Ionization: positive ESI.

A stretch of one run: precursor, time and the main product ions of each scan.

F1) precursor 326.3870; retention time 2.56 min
- tall, over 25%: 209.8804 / 227.8926 / 326.3880
- medium, 5 to 25%: 186.2277 / 210.8837 / 211.8771 / 245.9001
- short, up to 5%: 192.8757 / 199.9355 / 207.8826 / 210.8638 / 210.8733 / 225.8987 / 228.8917

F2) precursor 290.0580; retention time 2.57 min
- tall, over 25%: 210.0620 / 216.0182 / 244.0500
- medium, 5 to 25%: 105.0378 / 132.0494 / 133.0298 / 154.0701 / 160.0451 / 171.0308 / 172.0432 / 189.0078 / 199.0273 / 211.0676 / 217.0262 / 227.0213
- short, up to 5%: 77.0445 / 127.0582 / 128.0593 / 140.0575 / 155.0785 / 188.0220 / 191.0173 / 198.0510 / 212.0691 / 218.0120 / 229.0253 / 245.0546 / 246.0523

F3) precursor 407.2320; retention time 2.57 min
- tall, over 25%: 95.0894 / 115.0614 / 130.0709 / 133.0643 / 134.0985 / 140.0815 / 141.0737 / 143.0918 / 148.1124 / 153.0702 / 160.0970 / 171.1108 / 172.0787 / 194.0979 / 207.1237 / 216.0062 / 225.1028 / 227.1399 / 234.0887 / 244.1191 / 248.1279 / 250.1011 / 256.1767 / 278.8871 / 290.1201 / 300.1362 / 338.8508 / 338.8737

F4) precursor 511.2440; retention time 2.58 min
- tall, over 25%: 407.2299
- medium, 5 to 25%: 105.0732 / 363.2070 / 408.2353
- short, up to 5%: 81.0728 / 91.0556 / 115.0552 / 129.0740 / 155.0905 / 167.0936 / 184.2129 / 213.0925 / 217.1250 / 364.2076 / 388.0737 / 409.2416

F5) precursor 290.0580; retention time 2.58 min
- tall, over 25%: 216.0182
- medium, 5 to 25%: 105.0377 / 132.0495 / 133.0332 / 154.0706 / 160.0453 / 171.0327 / 182.0669 / 189.0047 / 199.0277 / 210.0613 / 211.0711 / 217.0242 / 218.0180 / 227.0225 / 229.0250 / 244.0501
- short, up to 5%: 77.0432 / 127.0591 / 129.0392 / 131.0543 / 172.0440 / 188.0245 / 198.0614 / 200.0291 / 201.0264 / 228.0222 / 245.0536

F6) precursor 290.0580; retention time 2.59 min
- tall, over 25%: 216.0184
- medium, 5 to 25%: 105.0387 / 132.0511 / 133.0328 / 154.0703 / 160.0440 / 171.0330 / 172.0420 / 189.0075 / 198.0523 / 199.0301 / 210.0606 / 211.0681 / 217.0239 / 227.0223 / 244.0490 / 245.0558
- short, up to 5%: 104.0554 / 127.0598 / 133.0152 / 155.0734 / 182.0677 / 188.0259 / 200.0301 / 212.0768 / 218.0117 / 228.0237 / 230.0206

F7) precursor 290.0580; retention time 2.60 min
- tall, over 25%: 216.0187 / 244.0508
- medium, 5 to 25%: 105.0374 / 127.0597 / 132.0482 / 133.0322 / 147.0312 / 154.0701 / 160.0430 / 171.0312 / 172.0450 / 182.0650 / 189.0072 / 199.0283 / 210.0614 / 211.0668 / 217.0233 / 227.0243 / 245.0514
- short, up to 5%: 106.0400 / 129.0381 / 188.0228 / 198.0423 / 201.0243 / 212.0767 / 218.0119 / 226.0388 / 229.0276

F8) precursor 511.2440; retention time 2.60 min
- tall, over 25%: 407.2294
- medium, 5 to 25%: 217.1263 / 363.2032 / 408.2348
- short, up to 5%: 91.0581 / 95.0912 / 105.0738 / 117.0755 / 129.0750 / 131.0876 / 155.0851 / 167.0904 / 213.0964 / 364.2083 / 409.2342

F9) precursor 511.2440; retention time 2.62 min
- tall, over 25%: 407.2304 / 408.2325
- medium, 5 to 25%: 105.0727 / 363.2035
- short, up to 5%: 91.0578 / 95.0902 / 115.0595 / 119.0897 / 129.0730 / 131.0880 / 136.0844 / 213.0934 / 217.1256 / 241.0937 / 274.1778 / 388.0692

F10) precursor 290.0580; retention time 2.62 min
- tall, over 25%: 216.0184 / 244.0500
- medium, 5 to 25%: 105.0394 / 127.0585 / 132.0475 / 133.0340 / 160.0434 / 171.0315 / 182.0678 / 189.0035 / 199.0302 / 210.0615 / 211.0698 / 217.0267 / 227.0245 / 229.0274 / 245.0590
- short, up to 5%: 77.0384 / 129.0394 / 133.0145 / 154.0708 / 159.0473 / 188.0260 / 198.0593 / 200.0331 / 212.0718 / 218.0154 / 218.0356

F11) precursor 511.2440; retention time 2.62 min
- tall, over 25%: 407.2305
- medium, 5 to 25%: 91.0580 / 105.0730 / 129.0721 / 213.0947 / 363.2088 / 408.2320
- short, up to 5%: 93.0723 / 103.0599 / 115.0607 / 119.0555 / 131.0911 / 133.1032 / 143.0964 / 164.1117 / 217.1256 / 241.0934 / 364.2116 / 389.2016

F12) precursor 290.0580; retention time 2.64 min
- tall, over 25%: 216.0183
- medium, 5 to 25%: 77.0440 / 105.0380 / 132.0498 / 133.0331 / 160.0478 / 171.0324 / 189.0070 / 199.0277 / 200.0323 / 210.0634 / 211.0697 / 217.0247 / 227.0268 / 244.0494
- short, up to 5%: 128.0622 / 131.0563 / 133.0553 / 154.0714 / 159.0534 / 172.0438 / 182.0676 / 198.0603 / 218.0151 / 229.0348 / 230.0381 / 244.0735 / 245.0550

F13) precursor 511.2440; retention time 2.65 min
- tall, over 25%: 363.1996 / 407.2295 / 408.2306
- medium, 5 to 25%: 77.0460 / 79.0601 / 91.0539 / 105.0763 / 118.0803 / 131.0520 / 141.0759 / 166.0835 / 181.1053 / 223.1367 / 290.1500 / 436.6790 / 450.3671
- short, up to 5%: 80.0510 / 145.1041 / 169.1491 / 213.0956 / 213.1195 / 225.1103 / 235.1319 / 244.1834 / 313.8665 / 330.3200 / 359.0582 / 388.0751

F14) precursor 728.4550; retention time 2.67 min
- tall, over 25%: 86.1012 / 102.0596 / 115.0909 / 198.1324 / 226.1261
- medium, 5 to 25%: 70.0682 / 72.0847 / 84.0477 / 101.0768 / 116.0946 / 169.1415 / 181.1057 / 196.1496 / 199.1079 / 199.1909 / 209.1034 / 215.1605 / 249.1683 / 260.1431 / 268.2744 / 339.2166 / 370.3080 / 473.2921 / 502.5652 / 570.3417 / 571.3395 / 615.3688 / 675.4419

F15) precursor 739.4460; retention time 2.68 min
- tall, over 25%: 70.0684 / 86.1003 / 102.0594 / 115.0912 / 226.1240 / 532.2963 / 532.7839
- medium, 5 to 25%: 69.0732 / 84.0435 / 85.0557 / 123.1236 / 136.0815 / 147.8962 / 251.2537 / 347.1733 / 353.2060 / 371.1652 / 413.0410 / 432.2813 / 446.3048 / 516.3340 / 542.0328 / 545.3459 / 546.3648 / 649.9105 / 656.3588 / 664.3713 / 694.5596

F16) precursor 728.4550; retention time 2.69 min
- tall, over 25%: 70.0701 / 84.0480 / 86.1003 / 102.0590 / 115.0913 / 199.1890 / 226.1251 / 339.2147 / 362.2493 / 675.4474
- medium, 5 to 25%: 136.0789 / 163.1524 / 169.1438 / 181.1075 / 198.1312 / 199.1308 / 203.1103 / 231.1080 / 249.1639 / 253.1413 / 265.1259 / 268.2700 / 294.1866 / 473.2891 / 514.2745 / 552.3101 / 570.3367 / 629.4575

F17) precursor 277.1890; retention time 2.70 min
- tall, over 25%: 179.1128 / 235.1762
- medium, 5 to 25%: 105.0716 / 123.0487 / 128.0674 / 132.0925 / 132.9090 / 133.9173 / 147.0820 / 149.9128 / 150.9273 / 151.9228 / 167.9232 / 180.1132 / 217.1621 / 236.1810
- short, up to 5%: 107.0523 / 117.0757 / 119.0902 / 127.0542 / 129.0747 / 130.0764 / 135.0853 / 145.0693 / 163.0850 / 198.9393 / 201.0549 / 219.1454

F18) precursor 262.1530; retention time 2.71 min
- tall, over 25%: 246.1194 / 247.1253 / 262.1527
- medium, 5 to 25%: 146.0688 / 146.1004 / 186.0976 / 187.1050 / 203.1340 / 232.1032
- short, up to 5%: 118.0728 / 144.0845 / 145.0710 / 160.1138 / 172.0791 / 173.0902 / 202.1290 / 204.1377 / 205.0837 / 248.1283

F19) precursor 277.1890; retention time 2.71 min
- tall, over 25%: 179.1133 / 235.1764
- medium, 5 to 25%: 91.0588 / 105.0742 / 107.0533 / 123.0484 / 131.0898 / 132.9095 / 133.9147 / 135.0841 / 149.9119 / 150.9187 / 159.1254 / 163.0792 / 167.9216 / 180.1126 / 217.1650 / 219.1467 / 236.1828
- short, up to 5%: 115.0579 / 117.0778 / 119.0937 / 129.0724 / 144.0999 / 159.0803 / 161.1020 / 189.1408 / 277.1894

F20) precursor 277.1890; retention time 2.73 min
- tall, over 25%: 179.1123 / 235.1759
- medium, 5 to 25%: 123.0492 / 131.0908 / 132.9091 / 133.9151 / 149.9119 / 163.0789 / 180.1156 / 217.1641 / 219.1447 / 236.1804
- short, up to 5%: 105.0736 / 107.0520 / 115.0581 / 117.0722 / 129.0740 / 133.0691 / 135.0887 / 145.1099 / 150.9182 / 157.1064 / 159.0864 / 167.9246 / 189.1292 / 198.9390

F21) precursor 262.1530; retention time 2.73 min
- tall, over 25%: 246.1200 / 247.1268
- medium, 5 to 25%: 186.0971 / 187.1047 / 188.1128 / 203.1363 / 232.1033 / 262.1522
- short, up to 5%: 146.0691 / 146.1037 / 172.0812 / 202.1299 / 204.1425 / 205.0775 / 206.0880 / 248.1267

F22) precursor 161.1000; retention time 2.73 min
- tall, over 25%: 77.0419 / 91.0579 / 103.0583 / 105.0743 / 115.0590 / 117.0747 / 121.0692 / 128.0639 / 131.0531 / 145.0698 / 146.0761
- medium, 5 to 25%: 79.0578 / 92.0633 / 104.0609 / 107.0528 / 116.0640 / 127.0596 / 129.0741 / 132.0588 / 133.1053 / 161.0998
- short, up to 5%: 93.0743 / 102.0496 / 118.0814 / 126.0512 / 133.0687 / 143.0921 / 147.0758

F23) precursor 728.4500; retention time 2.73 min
- tall, over 25%: 70.0679 / 102.0593 / 115.0915 / 198.1282 / 226.1265 / 268.2704
- medium, 5 to 25%: 84.0459 / 86.0996 / 103.0665 / 129.0691 / 196.1486 / 197.1376 / 203.1092 / 231.0922 / 236.1529 / 249.1665 / 339.2100 / 370.2157 / 370.3085 / 398.2964 / 473.2788 / 483.2941 / 543.3281 / 570.3755 / 579.3367 / 601.2778 / 657.4284 / 681.3840

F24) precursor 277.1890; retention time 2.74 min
- tall, over 25%: 179.1127 / 235.1760
- medium, 5 to 25%: 91.0589 / 123.0473 / 129.0750 / 131.0900 / 132.9082 / 133.9151 / 180.1167 / 217.1659 / 219.1443 / 236.1791
- short, up to 5%: 107.0537 / 115.0590 / 117.0726 / 119.0878 / 128.0679 / 135.0844 / 144.0970 / 149.9123 / 150.9174 / 157.1043 / 159.0843 / 159.1209 / 163.0840 / 189.1331 / 198.9364 / 201.1339

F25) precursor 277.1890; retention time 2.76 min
- tall, over 25%: 179.1122 / 235.1773
- medium, 5 to 25%: 91.0589 / 105.0738 / 123.0503 / 129.0749 / 131.0898 / 132.9109 / 133.9169 / 163.0797 / 180.1177 / 217.1648 / 219.1449 / 236.1801
- short, up to 5%: 95.0547 / 107.0523 / 115.0590 / 116.0656 / 117.0739 / 119.0886 / 128.0668 / 135.0882 / 149.9096 / 150.9178 / 157.1087 / 159.0893 / 167.9227 / 189.1324

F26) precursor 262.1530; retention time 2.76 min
- tall, over 25%: 246.1199 / 247.1258 / 262.1525
- medium, 5 to 25%: 186.0968 / 187.1044 / 203.1370 / 232.1032
- short, up to 5%: 146.1007 / 172.0801 / 173.0900 / 188.1097 / 202.1285 / 204.1386 / 205.0816 / 206.0882 / 248.1284

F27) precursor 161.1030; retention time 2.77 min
- tall, over 25%: 77.0427 / 91.0583 / 103.0587 / 105.0734 / 115.0585 / 117.0750 / 121.0701 / 128.0661 / 131.0539 / 145.0693 / 146.0769
- medium, 5 to 25%: 79.0575 / 102.0513 / 106.0782 / 107.0520 / 116.0660 / 118.0783 / 127.0591 / 129.0714 / 132.0578 / 147.0818
- short, up to 5%: 78.0488 / 92.0610 / 93.0735 / 104.0599 / 126.0497 / 133.1044 / 144.0619

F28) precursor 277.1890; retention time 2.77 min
- tall, over 25%: 179.1118 / 235.1754
- medium, 5 to 25%: 123.0491 / 132.9077 / 133.9152 / 149.9124 / 159.1199 / 163.0809 / 180.1171 / 217.1655 / 219.1440 / 236.1791
- short, up to 5%: 107.0555 / 115.0593 / 117.0746 / 119.0881 / 128.0646 / 129.0737 / 131.0915 / 135.0852 / 142.0849 / 143.0848 / 150.9188 / 157.1029 / 159.0862 / 167.9210 / 201.1258 / 220.1454

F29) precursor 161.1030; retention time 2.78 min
- tall, over 25%: 77.0424 / 91.0578 / 103.0594 / 105.0741 / 115.0582 / 117.0745 / 121.0693 / 127.0592 / 128.0664 / 131.0544 / 145.0712 / 146.0755
- medium, 5 to 25%: 79.0587 / 92.0599 / 93.0751 / 106.0747 / 116.0642 / 122.0748 / 129.0769 / 132.0587 / 147.0812 / 161.1028
- short, up to 5%: 78.0488 / 102.0557 / 131.1198 / 133.0574 / 133.1033 / 144.0639

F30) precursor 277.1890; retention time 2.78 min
- tall, over 25%: 179.1124 / 235.1770
- medium, 5 to 25%: 91.0561 / 107.0539 / 123.0515 / 129.0731 / 131.0869 / 132.9103 / 133.9161 / 135.0845 / 149.9097 / 150.9203 / 163.0812 / 167.9236 / 180.1157 / 217.1681 / 219.1447 / 236.1810
- short, up to 5%: 95.0548 / 105.0722 / 117.0719 / 119.0913 / 135.0451 / 144.0966 / 159.0849 / 177.9068 / 218.1667 / 220.1478

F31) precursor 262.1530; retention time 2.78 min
- tall, over 25%: 246.1197 / 247.1266
- medium, 5 to 25%: 186.0974 / 187.1032 / 188.1125 / 203.1371 / 206.0863 / 232.1041 / 262.1523
- short, up to 5%: 145.0691 / 145.0926 / 146.1018 / 147.0719 / 172.0804 / 173.0910 / 202.1281 / 205.0798 / 248.1313

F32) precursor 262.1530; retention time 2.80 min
- tall, over 25%: 246.1195 / 247.1269 / 262.1511
- medium, 5 to 25%: 91.0579 / 146.0983 / 186.0959 / 187.1045 / 203.1371 / 232.1043
- short, up to 5%: 112.0243 / 117.0765 / 131.0535 / 131.0699 / 133.1064 / 147.0732 / 188.1104 / 202.1312 / 202.1570 / 204.1405 / 205.0772 / 206.0899 / 248.1290

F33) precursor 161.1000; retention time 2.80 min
- tall, over 25%: 77.0431 / 91.0603 / 103.0598 / 105.0743 / 115.0598 / 117.0746 / 121.0704 / 127.0583 / 128.0683 / 131.0544 / 145.0724 / 146.0777
- medium, 5 to 25%: 78.0447 / 80.0619 / 102.0482 / 104.0615 / 106.0808 / 118.0825 / 123.0455 / 129.0709 / 131.0938 / 132.0628 / 139.0595 / 147.0795 / 147.9028
- short, up to 5%: 62.9314 / 80.9508 / 141.0761

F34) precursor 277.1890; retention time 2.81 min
- tall, over 25%: 132.9091 / 133.9155 / 149.9124 / 150.9201 / 167.9226 / 179.1132 / 219.1470 / 235.1785
- medium, 5 to 25%: 107.0515 / 115.0583 / 119.0892 / 123.0486 / 129.0741 / 131.0920 / 133.1100 / 151.9283 / 161.1028 / 163.0784 / 168.9325 / 170.9855 / 173.0577 / 175.1212 / 180.9225 / 195.9218 / 201.0564 / 217.1680 / 236.1652 / 236.1776

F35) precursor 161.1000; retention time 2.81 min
- tall, over 25%: 77.0416 / 91.0574 / 103.0554 / 105.0730 / 117.0739 / 121.0715 / 128.0681 / 131.0550 / 145.0681 / 146.0767
- medium, 5 to 25%: 51.9239 / 79.0547 / 89.0432 / 92.0645 / 95.0521 / 104.0681 / 105.1363 / 107.0595 / 107.0774 / 115.0558 / 116.0637 / 118.0796 / 122.0742 / 126.0492 / 127.0567 / 127.0699 / 131.0963 / 147.0788

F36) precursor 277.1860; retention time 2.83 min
- tall, over 25%: 132.9071 / 133.9146 / 149.9133 / 150.9183 / 167.9218 / 179.1135 / 235.1736
- medium, 5 to 25%: 77.0416 / 78.0384 / 103.0586 / 120.0859 / 129.0719 / 133.0251 / 134.0684 / 135.0818 / 148.9114 / 148.9207 / 151.9298 / 161.1399 / 165.0689 / 168.9287 / 171.0657 / 177.9033 / 198.9326 / 201.0518 / 203.1031 / 217.1611 / 218.9144

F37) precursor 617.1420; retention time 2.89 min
- tall, over 25%: 149.0302 / 193.0582 / 210.1288 / 215.0389 / 237.0839
- medium, 5 to 25%: 136.0764 / 168.0829 / 171.0473 / 183.1033 / 191.0720 / 194.0566 / 238.0288 / 238.0902 / 239.0845 / 257.2084 / 324.1647 / 341.0715 / 347.1485 / 348.9698 / 363.2399 / 371.2085 / 373.1417 / 385.1028 / 417.2811 / 457.3267 / 538.1342 / 577.1431 / 584.6741

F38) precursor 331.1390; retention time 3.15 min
- tall, over 25%: 211.8873 / 229.8889 / 278.8934
- medium, 5 to 25%: 91.0524 / 96.0460 / 109.1031 / 118.0653 / 134.1129 / 145.0936 / 148.0408 / 154.0726 / 175.0226 / 176.0221 / 182.9134 / 183.1026 / 187.0312 / 188.0954 / 195.8729 / 200.9195 / 209.8787 / 212.8773 / 217.8544 / 228.2524 / 229.8685 / 231.8925 / 247.9850 / 258.8421 / 268.1129

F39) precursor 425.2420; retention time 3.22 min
- tall, over 25%: 259.1049 / 425.2458
- medium, 5 to 25%: 81.0769 / 105.0383 / 148.1192 / 149.0544 / 162.0680 / 162.1045 / 166.1262 / 195.0183 / 205.0853 / 207.1456 / 230.1079 / 231.0995 / 231.1383 / 232.1373 / 259.1419 / 260.1106 / 260.1262 / 263.1187 / 277.9960 / 304.1065 / 313.1872 / 321.0764 / 331.8475 / 363.2415 / 407.2352 / 408.2390

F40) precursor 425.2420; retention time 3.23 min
- tall, over 25%: 259.1042 / 425.2368
- medium, 5 to 25%: 93.0639 / 93.0755 / 107.0686 / 135.0956 / 150.0782 / 154.0692 / 161.0943 / 177.0811 / 193.1334 / 203.1111 / 205.0902 / 206.0981 / 210.2193 / 217.1249 / 231.1494 / 236.0462 / 241.0830 / 260.1138 / 261.0902 / 264.9936 / 279.0298 / 288.0847 / 321.0642 / 347.8242 / 408.1156 / 408.2431

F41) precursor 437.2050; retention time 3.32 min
- tall, over 25%: 437.2054
- medium, 5 to 25%: 81.0734 / 109.1041 / 268.2701 / 299.2633
- short, up to 5%: 71.0889 / 84.0897 / 95.0728 / 95.0893 / 97.0753 / 98.9892 / 111.1193 / 123.1241 / 136.1027 / 137.1367 / 155.0135 / 163.1398 / 183.1033 / 198.0694 / 204.1075 / 233.2105 / 299.2911 / 302.1410 / 303.1281 / 317.2537 / 317.2690 / 374.3321 / 379.1968

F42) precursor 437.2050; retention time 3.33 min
- tall, over 25%: 437.2057
- medium, 5 to 25%: 299.2654
- short, up to 5%: 69.0765 / 81.0746 / 89.0623 / 95.0876 / 98.9865 / 100.0550 / 107.0508 / 109.1061 / 124.0148 / 137.1336 / 141.0705 / 149.0953 / 151.1592 / 154.1250 / 155.0136 / 173.0800 / 209.0787 / 260.0388 / 264.1870 / 268.2694 / 281.2547 / 303.1364 / 304.1297 / 317.2621 / 331.9409 / 407.1909

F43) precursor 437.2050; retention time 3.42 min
- tall, over 25%: 437.2047
- medium, 5 to 25%: 268.2747 / 299.2714
- short, up to 5%: 95.0857 / 98.9872 / 102.0625 / 108.0820 / 132.0768 / 133.0656 / 141.9846 / 142.8385 / 157.0845 / 174.0928 / 176.1221 / 181.1129 / 182.1045 / 193.0580 / 195.0961 / 203.1135 / 242.0561 / 250.1281 / 257.8796 / 259.1125 / 259.2096 / 271.1371 / 303.1313 / 304.1331 / 349.1383

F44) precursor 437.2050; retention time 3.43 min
- tall, over 25%: 437.2043
- medium, 5 to 25%: 129.0736 / 156.0845 / 165.1095 / 215.0640 / 223.1275
- short, up to 5%: 95.0895 / 105.0770 / 114.0416 / 122.0588 / 128.0622 / 143.0914 / 150.1313 / 177.0666 / 180.0803 / 181.1085 / 183.1646 / 197.9139 / 199.0919 / 210.1890 / 219.8949 / 243.9684 / 246.0448 / 270.9153 / 287.9247 / 299.2765 / 303.1336 / 376.2900

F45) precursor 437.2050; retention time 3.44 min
- tall, over 25%: 437.2077
- medium, 5 to 25%: 95.0531 / 105.0745 / 134.9093 / 137.1073 / 138.1133 / 141.1210 / 144.0477 / 148.0903 / 149.1071 / 155.0177 / 158.0609 / 158.1045 / 159.0956 / 186.0758 / 206.1745 / 220.2665 / 257.2079 / 264.2688 / 291.1384 / 299.2650 / 317.2585 / 334.1561 / 338.1578 / 380.3098 / 382.2208 / 389.1677 / 420.2820

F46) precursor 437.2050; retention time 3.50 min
- tall, over 25%: 437.2072
- medium, 5 to 25%: 142.0660 / 204.1933 / 268.1095 / 367.4449 / 394.0895
- short, up to 5%: 95.0917 / 122.1027 / 132.1331 / 133.0536 / 134.0312 / 136.0988 / 145.1038 / 150.1027 / 172.1039 / 189.0933 / 198.1018 / 218.1007 / 232.2531 / 250.1464 / 257.8908 / 268.2649 / 274.2188 / 304.1266 / 336.2189 / 382.1828 / 395.3555 / 421.3546

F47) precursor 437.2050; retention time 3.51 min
- tall, over 25%: 280.0094 / 437.2020
- medium, 5 to 25%: 84.0839 / 89.0474 / 98.0632 / 100.9990 / 130.0704 / 135.0898 / 142.9519 / 157.0586 / 167.0436 / 183.1525 / 191.1613 / 203.1206 / 222.2319 / 239.0908 / 239.9237 / 241.1669 / 287.1364 / 290.2769 / 303.1241 / 309.3212 / 317.2187 / 317.2736 / 354.8549 / 366.3049 / 428.1400 / 430.9753

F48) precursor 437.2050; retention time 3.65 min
- tall, over 25%: 303.1309 / 437.2039
- medium, 5 to 25%: 95.0524 / 103.9588 / 119.0579 / 123.0495 / 133.1092 / 138.0612 / 151.1321 / 156.1433 / 185.1357 / 211.1931 / 226.1241 / 247.1910 / 256.8797 / 325.0877 / 358.8047 / 364.2982 / 387.4008 / 396.2647 / 397.8324
- short, up to 5%: 106.0741 / 147.0484 / 185.1568 / 198.1451 / 203.0927 / 207.1862 / 227.0268

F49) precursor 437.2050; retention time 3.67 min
- tall, over 25%: 230.0991 / 437.2089
- medium, 5 to 25%: 120.0920 / 123.0439 / 133.1046 / 135.0868 / 145.0736 / 186.1183 / 203.0863 / 212.1475 / 273.1266 / 377.1408
- short, up to 5%: 67.0434 / 93.0686 / 103.0572 / 123.9867 / 142.0932 / 143.0551 / 170.0663 / 171.0934 / 174.0577 / 210.0718 / 212.0744 / 251.1198 / 256.1985 / 258.0992 / 274.2572 / 357.2852

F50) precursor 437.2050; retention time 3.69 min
- tall, over 25%: 437.2013
- medium, 5 to 25%: 119.0549 / 154.9458 / 167.0809 / 170.0291 / 230.0544 / 230.1066 / 248.1145 / 258.1018 / 287.1310 / 299.1834 / 303.1301 / 322.2838
- short, up to 5%: 123.0507 / 137.0217 / 146.0692 / 149.0621 / 155.0952 / 155.1176 / 167.9991 / 171.0779 / 179.0956 / 208.1278 / 219.1336 / 236.0719 / 286.7940 / 289.1761 / 362.1945

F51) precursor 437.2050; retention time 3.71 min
- tall, over 25%: 437.2061
- medium, 5 to 25%: 101.0844 / 203.0946 / 288.2599 / 303.1245
- short, up to 5%: 82.0772 / 86.0660 / 93.0630 / 93.0758 / 95.0546 / 102.1029 / 139.1431 / 152.9735 / 178.0783 / 189.1258 / 199.0800 / 207.1092 / 243.1046 / 248.1068 / 264.2356 / 266.2630 / 269.9026 / 287.1088 / 300.1928 / 304.1333 / 348.8923 / 362.2101 / 378.2446
